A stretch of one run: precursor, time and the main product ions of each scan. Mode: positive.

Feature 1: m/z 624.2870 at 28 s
{"mz_array": [120.0798,143.0688,166.0849,167.0878,185.0798,393.9699,475.9930,477.9872,540.0055,558.0160,622.0286], "intensity_array": [166,62,218,22,29,20,22,36,108,32,1000]}

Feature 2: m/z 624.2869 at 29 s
{"mz_array": [120.0796,143.0692,166.0850,475.9936,477.9881,540.0055,558.0169,622.0287], "intensity_array": [85,33,108,24,41,107,34,1000]}

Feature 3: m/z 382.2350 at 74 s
{"mz_array": [189.0886,191.1025,192.1041,192.1377,286.1739,313.2081], "intensity_array": [55,1000,125,104,89,76]}

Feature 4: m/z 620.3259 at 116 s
{"mz_array": [125.9896,269.9370,274.9324,287.9443,289.9407,290.9271,291.9366,311.9465,329.9572,331.9535,333.9484,349.9628,351.9582,353.9535,373.9647,393.9700,413.9766,414.9804,415.9736,455.9874,457.9792,475.9950,477.9889,478.9903,540.0056,541.0072,558.0157,559.0159], "intensity_array": [37,45,33,30,45,45,43,41,31,94,28,30,67,44,44,183,95,29,151,194,64,222,372,47,1000,103,347,51]}

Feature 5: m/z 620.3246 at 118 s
{"mz_array": [125.9899,267.9418,269.9369,287.9450,289.9407,290.9268,311.9461,329.9584,331.9520,333.9498,351.9605,353.9560,354.9390,373.9659,391.9738,393.9686,395.9640,413.9783,415.9731,455.9867,457.9827,475.9930,477.9879,478.9860,540.0059,541.0111,558.0163,559.0170], "intensity_array": [46,29,43,31,89,38,37,36,122,33,76,38,30,33,27,174,29,123,115,166,36,201,371,42,1000,102,344,31]}

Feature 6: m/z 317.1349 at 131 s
{"mz_array": [134.0445,147.0655,151.0716,152.0732,189.0871,190.0896,207.0980,261.1079], "intensity_array": [52,22,447,29,1000,91,20,127]}

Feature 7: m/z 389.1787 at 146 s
{"mz_array": [72.0800,104.0533,110.0731,120.0810,141.0650,298.1177,389.1779], "intensity_array": [46,52,47,85,50,44,1000]}

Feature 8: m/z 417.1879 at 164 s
{"mz_array": [117.0536,191.1029,192.1051,217.1187,218.1206,241.1180,253.1189,283.1295,289.1394,301.1398,302.1427,327.1555,328.1588,399.1766,417.1871], "intensity_array": [24,1000,108,356,51,59,28,22,45,623,112,119,27,60,35]}

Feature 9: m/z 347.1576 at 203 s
{"mz_array": [84.0795,120.0821,130.0654,148.0712,180.1033,189.0850,204.0620,205.0652,222.0742,240.0532,347.1561], "intensity_array": [40,51,54,114,44,42,562,89,45,53,1000]}

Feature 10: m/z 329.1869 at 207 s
{"mz_array": [89.0586,90.0618,114.0635,133.0844,134.0483,144.0790,149.0848,150.0651,151.0750,164.0950,174.0771,177.0788,177.1177,180.1023,191.1034,192.1046,219.0989,220.0979,297.1148,310.0818], "intensity_array": [98,50,55,81,60,53,69,115,48,45,46,48,51,74,1000,85,342,59,65,56]}

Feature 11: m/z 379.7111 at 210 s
{"mz_array": [84.0777,104.0589,120.0793,121.0645,123.0433,124.0762,133.0858,148.1071,180.1012,191.1058,213.1046,216.0765,225.1219,228.1003,261.1261,331.1705,335.1537,344.1678,378.1432], "intensity_array": [229,197,579,351,200,226,255,203,1000,340,205,242,338,213,270,213,226,221,200]}

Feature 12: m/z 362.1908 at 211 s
{"mz_array": [86.0956,89.0590,91.0540,100.9906,126.0877,133.0850,146.0948,159.0927,166.0854,175.1235,177.1128,180.0996,185.0777,189.0701,192.1013,206.1164,207.1209,217.1306,218.1199,219.1202,220.1289,235.1433,236.1469,257.1355,277.1036,331.1710,360.1853,362.1904], "intensity_array": [32,154,43,46,39,113,66,38,130,45,52,111,32,34,71,1000,97,129,146,34,46,221,31,60,38,55,34,610]}

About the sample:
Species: Homo sapiens
Acquired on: maXis
Preparation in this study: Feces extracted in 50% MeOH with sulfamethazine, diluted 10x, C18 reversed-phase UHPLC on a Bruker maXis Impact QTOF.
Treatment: no buffer
Clinical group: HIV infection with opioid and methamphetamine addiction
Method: C18 RP-UHPLC, Bruker maXis Impact
Material: feces
Extract: 50% methanol
Title: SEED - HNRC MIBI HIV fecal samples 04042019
